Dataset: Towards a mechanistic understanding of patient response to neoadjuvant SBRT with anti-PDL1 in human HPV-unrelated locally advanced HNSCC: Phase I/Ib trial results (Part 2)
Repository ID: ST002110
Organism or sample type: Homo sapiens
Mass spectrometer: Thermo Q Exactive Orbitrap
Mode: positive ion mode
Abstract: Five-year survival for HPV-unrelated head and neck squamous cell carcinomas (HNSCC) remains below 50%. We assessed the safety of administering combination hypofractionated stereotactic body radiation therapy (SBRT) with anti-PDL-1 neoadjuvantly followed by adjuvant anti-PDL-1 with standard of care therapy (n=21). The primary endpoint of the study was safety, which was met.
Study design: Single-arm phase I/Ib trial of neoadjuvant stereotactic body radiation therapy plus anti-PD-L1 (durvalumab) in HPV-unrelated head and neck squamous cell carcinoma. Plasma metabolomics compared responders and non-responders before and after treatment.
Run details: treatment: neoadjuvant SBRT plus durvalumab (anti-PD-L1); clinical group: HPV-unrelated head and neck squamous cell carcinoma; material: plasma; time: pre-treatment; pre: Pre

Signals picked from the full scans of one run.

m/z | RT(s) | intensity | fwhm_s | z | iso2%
604.311 | 184 | 2.5e3 | 6 | - | -
183.020 | 184 | 1.1e3 | 5 | - | -
452.394 | 185 | 1.3e4 | 3 | - | -
457.349 | 185 | 1.3e4 | 2 | - | -
839.512 | 185 | 3.5e3 | 5 | - | -
179.933 | 185 | 3.0e3 | 7 | - | -
548.358 | 185 | 2.3e3 | 4 | - | -
747.608 | 185 | 1.5e3 | 4 | - | -
81.045 | 185 | 1.5e5 | 2 | - | -
113.071 | 185 | 8.6e4 | 2 | 1 | -
140.082 | 185 | 8.5e4 | 2 | - | -
99.055 | 185 | 5.4e4 | 4 | - | -
163.098 | 185 | 2.2e4 | 4 | - | -
179.093 | 185 | 2.2e4 | 2 | - | -
98.071 | 185 | 2.2e4 | 3 | - | -
71.060 | 185 | 2.2e4 | 2 | - | -
72.044 | 185 | 1.0e4 | 4 | - | -
413.323 | 185 | 1.0e4 | 3 | - | -
408.368 | 185 | 8.9e3 | 3 | - | -
82.065 | 185 | 7.0e3 | 5 | - | -
159.076 | 185 | 3.9e3 | 3 | - | -
213.983 | 185 | 3.5e3 | 8 | - | -
91.006 | 185 | 2.6e3 | 5 | - | -
70.048 | 185 | 2.4e3 | 12 | - | -
807.067 | 186 | 2.6e3 | 10 | - | -
568.338 | 186 | 2.5e3 | 6 | - | -
438.378 | 186 | 1.6e3 | 9 | - | -
105.953 | 186 | 4.2e4 | 6 | 1 | -
369.297 | 186 | 1.8e4 | 2 | - | -
364.342 | 186 | 1.6e4 | 2 | - | -
84.057 | 186 | 1.1e4 | 7 | - | -
79.990 | 186 | 7.3e3 | 4 | - | -
122.924 | 186 | 5.3e3 | 4 | - | -
102.068 | 186 | 4.7e3 | 7 | - | -
395.219 | 186 | 3.4e3 | 3 | - | -
185.989 | 186 | 1.6e3 | 5 | - | -
138.995 | 186 | 1.4e3 | 7 | - | -
384.346 | 186 | 1.2e3 | 3 | - | -
325.271 | 187 | 2.8e3 | 2 | - | -
352.357 | 187 | 2.1e3 | 4 | - | -
